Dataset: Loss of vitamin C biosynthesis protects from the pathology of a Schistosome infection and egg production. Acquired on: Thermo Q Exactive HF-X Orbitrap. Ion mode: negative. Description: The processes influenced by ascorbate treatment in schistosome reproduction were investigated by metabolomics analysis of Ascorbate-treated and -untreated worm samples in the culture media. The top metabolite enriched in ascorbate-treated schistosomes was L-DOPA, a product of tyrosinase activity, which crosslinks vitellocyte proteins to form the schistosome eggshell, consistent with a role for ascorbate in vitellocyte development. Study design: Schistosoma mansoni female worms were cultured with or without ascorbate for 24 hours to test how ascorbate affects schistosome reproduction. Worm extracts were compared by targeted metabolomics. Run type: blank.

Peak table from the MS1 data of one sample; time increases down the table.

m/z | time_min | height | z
88.263 | 3.27 | 1.6e5 | -
586.118 | 3.27 | 1.5e5 | -
115.004 | 3.27 | 1.4e5 | -
183.066 | 3.27 | 1.4e5 | -
328.185 | 3.27 | 7.6e4 | -
217.108 | 3.27 | 7.3e4 | -
391.005 | 3.29 | 1.4e6 | 1
124.991 | 3.29 | 1.2e6 | -
241.072 | 3.29 | 7.3e5 | -
145.051 | 3.29 | 6.5e5 | -
564.137 | 3.29 | 6.1e5 | 1
173.957 | 3.29 | 4.9e5 | -
271.105 | 3.29 | 2.9e5 | -
729.087 | 3.29 | 2.6e5 | 1
254.961 | 3.29 | 2.5e5 | -
411.008 | 3.29 | 2.5e5 | -
79.957 | 3.29 | 2.5e5 | -
247.072 | 3.29 | 2.3e5 | -
415.024 | 3.29 | 2.3e5 | -
194.940 | 3.29 | 2.1e5 | -
234.065 | 3.29 | 2.0e5 | -
217.018 | 3.29 | 1.9e5 | -
151.040 | 3.29 | 1.6e5 | -
310.902 | 3.29 | 1.6e5 | -
131.944 | 3.29 | 1.6e5 | -
227.165 | 3.29 | 1.4e5 | -
169.050 | 3.29 | 1.3e5 | -
100.986 | 3.29 | 1.1e5 | -
88.264 | 3.29 | 1.0e5 | -
270.943 | 3.29 | 8.3e4 | -
154.947 | 3.31 | 1.4e6 | -
176.984 | 3.31 | 9.9e5 | -
168.999 | 3.31 | 8.0e5 | -
143.035 | 3.31 | 5.3e5 | -
83.050 | 3.31 | 5.0e5 | -
213.038 | 3.31 | 4.6e5 | -
132.923 | 3.31 | 4.4e5 | -
94.964 | 3.31 | 3.6e5 | -
117.929 | 3.31 | 3.5e5 | -
204.913 | 3.31 | 3.1e5 | -
232.979 | 3.31 | 3.0e5 | -
352.065 | 3.31 | 2.9e5 | -
435.052 | 3.31 | 2.7e5 | -
203.033 | 3.31 | 2.7e5 | -
198.954 | 3.31 | 2.5e5 | -
137.024 | 3.31 | 2.1e5 | -
217.003 | 3.31 | 2.0e5 | -
435.252 | 3.31 | 1.9e5 | -
87.030 | 3.31 | 1.7e5 | -
254.907 | 3.31 | 1.7e5 | -
125.024 | 3.31 | 1.7e5 | -
227.104 | 3.31 | 1.5e5 | -
183.033 | 3.31 | 1.5e5 | -
179.035 | 3.31 | 1.4e5 | -
155.947 | 3.31 | 1.3e5 | -
135.942 | 3.31 | 1.3e5 | -
496.969 | 3.31 | 1.3e5 | -
480.995 | 3.31 | 1.3e5 | -
292.892 | 3.31 | 1.1e5 | -
164.985 | 3.31 | 1.1e5 | -
352.041 | 3.31 | 1.1e5 | -
211.059 | 3.31 | 1.1e5 | -
128.043 | 3.31 | 1.1e5 | -
129.029 | 3.31 | 1.1e5 | -
189.113 | 3.31 | 1.0e5 | -
155.874 | 3.31 | 9.4e4 | -
154.015 | 3.31 | 8.7e4 | -
123.009 | 3.31 | 7.0e4 | -
115.921 | 3.33 | 1.5e6 | -
130.944 | 3.33 | 1.1e6 | -
174.955 | 3.33 | 3.5e5 | -
157.989 | 3.33 | 2.9e5 | -
128.933 | 3.33 | 2.8e5 | -
353.061 | 3.33 | 2.8e5 | -
210.089 | 3.33 | 2.3e5 | -
77.005 | 3.33 | 2.2e5 | -
457.034 | 3.33 | 1.9e5 | -
223.020 | 3.33 | 1.9e5 | -
214.940 | 3.33 | 1.6e5 | -
94.983 | 3.33 | 1.6e5 | -
99.926 | 3.33 | 1.2e5 | -
127.042 | 3.33 | 1.1e5 | -
178.963 | 3.33 | 9.6e4 | -
138.987 | 3.35 | 4.8e5 | -
194.906 | 3.35 | 2.6e5 | -
150.989 | 3.35 | 2.5e5 | -
198.966 | 3.35 | 2.3e5 | -
187.061 | 3.35 | 1.6e5 | -
695.312 | 3.35 | 1.5e5 | -
160.936 | 3.35 | 1.5e5 | -
98.967 | 3.35 | 1.4e5 | -
229.021 | 3.35 | 1.3e5 | -
448.307 | 3.35 | 1.3e5 | -
170.082 | 3.35 | 1.3e5 | -
116.921 | 3.35 | 1.3e5 | -
123.056 | 3.35 | 1.2e5 | -
426.982 | 3.35 | 1.2e5 | -
186.056 | 3.35 | 1.0e5 | -
201.113 | 3.35 | 7.6e4 | -
164.986 | 3.37 | 1.8e5 | -
137.991 | 3.37 | 1.3e5 | -
123.034 | 3.37 | 1.1e5 | -
162.894 | 3.37 | 1.0e5 | -
158.912 | 3.37 | 9.9e4 | -
288.058 | 3.37 | 7.5e4 | -
276.943 | 3.37 | 6.9e4 | -
126.936 | 3.39 | 3.8e5 | -
158.970 | 3.39 | 9.8e4 | -
152.072 | 3.39 | 8.7e4 | -
149.061 | 3.39 | 8.1e4 | -
149.001 | 3.39 | 7.0e4 | -
192.958 | 3.40 | 2.6e5 | -
144.075 | 3.40 | 1.6e5 | -
270.935 | 3.40 | 1.1e5 | -
219.007 | 3.40 | 1.1e5 | -
169.051 | 3.40 | 8.7e4 | -
229.012 | 3.40 | 8.6e4 | -
144.975 | 3.40 | 8.3e4 | -
142.996 | 3.40 | 8.2e4 | -
97.030 | 3.40 | 7.9e4 | -
255.225 | 3.42 | 1.3e5 | -
196.900 | 3.42 | 1.0e5 | -
192.067 | 3.42 | 8.1e4 | -
278.846 | 3.42 | 6.2e4 | -
310.878 | 3.42 | 5.6e4 | -
148.906 | 3.44 | 4.8e5 | -
371.060 | 3.44 | 1.4e5 | -
250.145 | 3.44 | 1.0e5 | -
262.872 | 3.44 | 8.2e4 | -
180.926 | 3.44 | 7.7e4 | -
92.928 | 3.46 | 2.8e5 | -
224.013 | 3.46 | 1.1e5 | -
152.939 | 3.46 | 1.1e5 | -
122.072 | 3.46 | 9.5e4 | -
171.832 | 3.46 | 7.8e4 | -
119.976 | 3.46 | 6.6e4 | -
172.142 | 3.46 | 6.0e4 | -
127.004 | 3.46 | 5.6e4 | -
146.908 | 3.48 | 1.4e6 | -
134.895 | 3.48 | 1.7e5 | -
180.879 | 3.48 | 1.3e5 | -
183.103 | 3.48 | 7.6e4 | -
280.983 | 3.48 | 7.2e4 | -
94.925 | 3.50 | 1.7e5 | -
124.004 | 3.50 | 6.6e4 | -
178.880 | 3.52 | 3.1e5 | -
169.834 | 3.52 | 2.9e5 | -
119.947 | 3.52 | 1.6e5 | -
158.871 | 3.54 | 5.7e5 | -
224.166 | 3.54 | 5.2e5 | 1
160.868 | 3.54 | 3.0e5 | -
116.972 | 3.54 | 2.8e5 | -
155.874 | 3.54 | 1.2e5 | -
118.969 | 3.54 | 1.1e5 | -
212.979 | 3.54 | 5.7e4 | -
242.221 | 3.54 | 5.6e4 | -
191.108 | 3.54 | 5.2e4 | -
109.004 | 3.54 | 5.2e4 | -
162.866 | 3.56 | 1.5e5 | -
300.182 | 3.56 | 1.1e5 | -
198.966 | 3.56 | 7.4e4 | -
101.042 | 3.56 | 5.6e4 | -
460.330 | 3.56 | 4.9e4 | -
77.040 | 3.58 | 6.9e4 | -
160.949 | 3.58 | 6.5e4 | -
255.241 | 3.60 | 1.2e5 | -
141.019 | 3.60 | 8.6e4 | -
121.055 | 3.62 | 3.0e5 | -
255.310 | 3.62 | 1.7e5 | -
121.033 | 3.62 | 1.6e5 | -
283.355 | 3.62 | 7.1e4 | -
99.027 | 3.62 | 6.4e4 | -
127.004 | 3.62 | 5.9e4 | -
283.257 | 3.64 | 1.1e5 | -
169.993 | 3.65 | 1.9e5 | -
87.061 | 3.65 | 1.1e5 | -
197.118 | 3.67 | 5.7e4 | -
173.830 | 3.67 | 5.0e4 | -
185.112 | 3.69 | 6.0e4 | -
232.925 | 3.71 | 1.3e5 | -
171.832 | 3.71 | 1.1e5 | -
201.025 | 3.71 | 8.9e4 | -
283.177 | 3.71 | 8.1e4 | -
441.224 | 3.71 | 7.6e4 | -
278.176 | 3.71 | 7.1e4 | -
283.274 | 3.71 | 6.5e4 | -
365.268 | 3.71 | 5.7e4 | -
258.921 | 3.71 | 5.3e4 | -
170.833 | 3.73 | 1.0e6 | -
167.837 | 3.73 | 3.8e5 | -
196.065 | 3.73 | 1.6e5 | -
119.037 | 3.73 | 1.3e5 | -
227.023 | 3.73 | 5.3e4 | -
136.863 | 3.73 | 5.2e4 | -
131.062 | 3.73 | 5.1e4 | -
105.960 | 3.73 | 5.0e4 | -
169.017 | 3.75 | 1.4e5 | -
140.987 | 3.75 | 1.0e5 | -
85.015 | 3.75 | 8.6e4 | -
137.996 | 3.75 | 8.6e4 | -
90.010 | 3.75 | 8.2e4 | -
101.025 | 3.77 | 4.9e5 | -
160.869 | 3.77 | 1.3e5 | -
255.241 | 3.77 | 1.2e5 | -
176.826 | 3.77 | 9.4e4 | -
180.952 | 3.77 | 8.4e4 | -
141.020 | 3.77 | 6.9e4 | -
262.976 | 3.79 | 6.8e4 | -
385.111 | 3.79 | 5.5e4 | -
153.056 | 3.79 | 5.1e4 | -
87.046 | 3.81 | 3.5e5 | -
105.017 | 3.81 | 1.5e5 | -
85.044 | 3.81 | 9.3e4 | -
129.039 | 3.81 | 8.6e4 | -
182.989 | 3.83 | 7.0e4 | -
168.949 | 3.83 | 6.9e4 | -
222.937 | 3.83 | 5.3e4 | -
104.021 | 3.85 | 7.2e4 | -
220.991 | 3.85 | 4.9e4 | -
89.024 | 3.87 | 1.4e6 | -
241.120 | 3.88 | 2.7e5 | -
391.021 | 3.88 | 8.5e4 | -
133.992 | 3.90 | 5.1e5 | -
129.058 | 3.90 | 2.0e5 | -
255.225 | 3.90 | 1.7e5 | -
86.025 | 3.90 | 1.3e5 | -
212.075 | 3.92 | 4.3e5 | -
83.025 | 3.92 | 3.2e5 | -
85.015 | 3.92 | 1.1e5 | -
233.155 | 3.92 | 8.8e4 | -
128.038 | 3.92 | 8.1e4 | -
99.020 | 3.92 | 7.0e4 | -
80.965 | 3.92 | 7.0e4 | -
113.036 | 3.92 | 6.0e4 | -
178.051 | 3.94 | 2.4e5 | -
130.939 | 3.94 | 1.6e5 | -
227.140 | 3.94 | 7.0e4 | -
131.063 | 3.96 | 5.9e4 | -
255.159 | 3.98 | 1.1e5 | -
136.863 | 3.98 | 7.2e4 | -
123.902 | 4.00 | 1.3e6 | -
298.943 | 4.00 | 8.9e4 | -
112.004 | 4.00 | 6.8e4 | -
131.007 | 4.00 | 6.4e4 | -
158.082 | 4.00 | 6.3e4 | -
283.273 | 4.00 | 6.2e4 | -
138.056 | 4.00 | 5.2e4 | -
649.783 | 4.02 | 2.2e5 | 1
96.009 | 4.02 | 1.9e5 | -
244.986 | 4.02 | 8.2e4 | -
173.831 | 4.02 | 6.8e4 | -
87.045 | 4.04 | 1.8e6 | -
121.030 | 4.04 | 1.7e6 | -
203.095 | 4.04 | 7.9e4 | -
170.833 | 4.06 | 1.5e6 | -
130.939 | 4.06 | 5.4e5 | -
134.047 | 4.06 | 1.7e5 | -
151.007 | 4.06 | 7.5e4 | -
239.140 | 4.06 | 7.0e4 | -
117.032 | 4.06 | 7.0e4 | -
117.079 | 4.06 | 5.9e4 | -
192.067 | 4.06 | 5.8e4 | -
199.059 | 4.06 | 5.8e4 | -
132.923 | 4.06 | 5.1e4 | -
73.029 | 4.08 | 1.8e6 | -
128.942 | 4.08 | 1.8e6 | -
278.903 | 4.08 | 5.4e4 | -
139.004 | 4.08 | 5.4e4 | -
89.024 | 4.10 | 1.8e6 | -
98.025 | 4.10 | 4.1e5 | -
87.047 | 4.10 | 9.5e4 | -
326.909 | 4.10 | 7.0e4 | -
117.058 | 4.10 | 6.2e4 | -
236.093 | 4.10 | 6.0e4 | -
342.883 | 4.10 | 5.7e4 | -
222.937 | 4.10 | 5.7e4 | -
416.022 | 4.10 | 5.2e4 | -
238.911 | 4.12 | 7.9e4 | -
119.011 | 4.14 | 1.1e5 | -
140.987 | 4.14 | 8.2e4 | -
165.056 | 4.17 | 5.4e4 | -
105.019 | 4.19 | 1.1e5 | -
231.135 | 4.19 | 9.8e4 | -
232.925 | 4.19 | 8.3e4 | -
84.009 | 4.19 | 5.6e4 | -
89.024 | 4.21 | 1.7e6 | -
255.157 | 4.21 | 1.9e5 | -
140.986 | 4.21 | 1.3e5 | -
119.011 | 4.21 | 1.3e5 | -
197.155 | 4.21 | 7.5e4 | -
124.004 | 4.21 | 5.7e4 | -
186.114 | 4.23 | 4.6e5 | 1
137.036 | 4.23 | 2.3e5 | -
255.225 | 4.23 | 1.5e5 | -
152.035 | 4.23 | 7.4e4 | -
168.949 | 4.23 | 5.4e4 | -
156.030 | 4.23 | 5.1e4 | -
141.067 | 4.23 | 4.9e4 | -
163.004 | 4.23 | 4.8e4 | -
129.019 | 4.25 | 1.2e6 | 1
112.052 | 4.25 | 6.0e5 | -
136.863 | 4.25 | 8.4e4 | -
104.975 | 4.25 | 6.4e4 | -
211.109 | 4.27 | 6.9e4 | -
513.155 | 4.27 | 6.7e4 | -
169.030 | 4.27 | 6.4e4 | -
198.954 | 4.27 | 6.1e4 | -
74.033 | 4.29 | 5.7e4 | -
82.954 | 4.31 | 8.4e4 | -
115.040 | 4.33 | 1.6e6 | -
94.981 | 4.33 | 1.4e6 | -
110.976 | 4.33 | 4.5e5 | -
171.834 | 4.33 | 8.4e4 | -
141.020 | 4.33 | 7.7e4 | -
286.974 | 4.33 | 7.6e4 | -
302.890 | 4.35 | 1.4e5 | -
83.025 | 4.35 | 1.1e5 | -
204.971 | 4.37 | 1.6e5 | -
286.916 | 4.37 | 1.4e5 | -
119.011 | 4.37 | 1.3e5 | -
187.098 | 4.37 | 8.5e4 | -
384.894 | 4.37 | 6.6e4 | -
94.981 | 4.39 | 1.2e6 | -
220.945 | 4.39 | 2.0e5 | -
154.947 | 4.39 | 1.4e5 | -
151.040 | 4.39 | 1.1e5 | -
168.050 | 4.39 | 7.0e4 | -
151.061 | 4.41 | 7.1e5 | -
279.233 | 4.41 | 1.5e5 | -
170.082 | 4.41 | 1.3e5 | -
177.040 | 4.41 | 7.5e4 | -
225.169 | 4.41 | 5.0e4 | -
87.009 | 4.43 | 1.8e6 | -
170.833 | 4.43 | 1.7e6 | -
168.836 | 4.43 | 1.1e6 | -
172.830 | 4.43 | 8.2e5 | 1
227.104 | 4.43 | 2.5e5 | -
172.832 | 4.43 | 2.2e5 | -
141.048 | 4.43 | 1.9e5 | -
140.985 | 4.43 | 1.3e5 | -
141.013 | 4.43 | 1.0e5 | -
136.863 | 4.43 | 9.2e4 | -
129.022 | 4.43 | 6.9e4 | -
368.919 | 4.43 | 6.5e4 | -
235.073 | 4.43 | 5.4e4 | -
138.056 | 4.43 | 5.2e4 | -
181.009 | 4.45 | 2.0e5 | -
352.946 | 4.45 | 5.6e4 | -
255.226 | 4.46 | 1.8e5 | -
83.025 | 4.46 | 1.3e5 | -
140.035 | 4.48 | 1.2e5 | -
126.056 | 4.48 | 5.1e4 | -
119.059 | 4.50 | 1.5e5 | -
196.984 | 4.50 | 8.7e4 | -
165.067 | 4.50 | 7.5e4 | -
141.013 | 4.52 | 9.9e4 | -
141.021 | 4.52 | 9.8e4 | -
195.087 | 4.52 | 9.1e4 | -
124.004 | 4.52 | 6.4e4 | -
243.099 | 4.52 | 5.3e4 | -
157.027 | 4.52 | 5.0e4 | -
170.833 | 4.54 | 1.5e6 | 1
103.040 | 4.54 | 6.9e5 | -
122.025 | 4.54 | 3.6e5 | -
243.062 | 4.54 | 3.4e5 | -
87.024 | 4.54 | 1.2e5 | -
279.039 | 4.54 | 7.7e4 | -
139.015 | 4.54 | 6.3e4 | -
318.864 | 4.54 | 5.5e4 | -
184.062 | 4.54 | 5.1e4 | -
200.002 | 4.54 | 5.0e4 | -
190.994 | 4.58 | 1.1e5 | -
158.090 | 4.58 | 5.5e4 | -
126.031 | 4.60 | 1.2e5 | -
159.030 | 4.60 | 8.7e4 | -
255.244 | 4.60 | 5.0e4 | -
169.012 | 4.62 | 3.8e5 | -
119.011 | 4.62 | 1.6e5 | -
147.030 | 4.62 | 1.4e5 | -
197.007 | 4.62 | 7.4e4 | -
255.306 | 4.62 | 5.8e4 | -
255.159 | 4.64 | 1.8e5 | -
206.968 | 4.64 | 9.3e4 | -
283.177 | 4.64 | 8.9e4 | -
217.062 | 4.64 | 5.2e4 | -
298.943 | 4.64 | 5.1e4 | -
97.029 | 4.66 | 1.2e5 | -
116.043 | 4.66 | 1.0e5 | -
127.001 | 4.66 | 8.9e4 | -
400.925 | 4.66 | 5.6e4 | -
177.067 | 4.66 | 5.3e4 | -
160.061 | 4.66 | 5.3e4 | -
230.986 | 4.68 | 7.8e4 | -
230.929 | 4.68 | 6.5e4 | -
139.051 | 4.68 | 6.2e4 | -
135.031 | 4.70 | 3.8e5 | -
103.957 | 4.70 | 1.0e5 | -
217.119 | 4.72 | 3.3e5 | 1
109.041 | 4.72 | 1.4e5 | -
94.972 | 4.72 | 1.4e5 | -
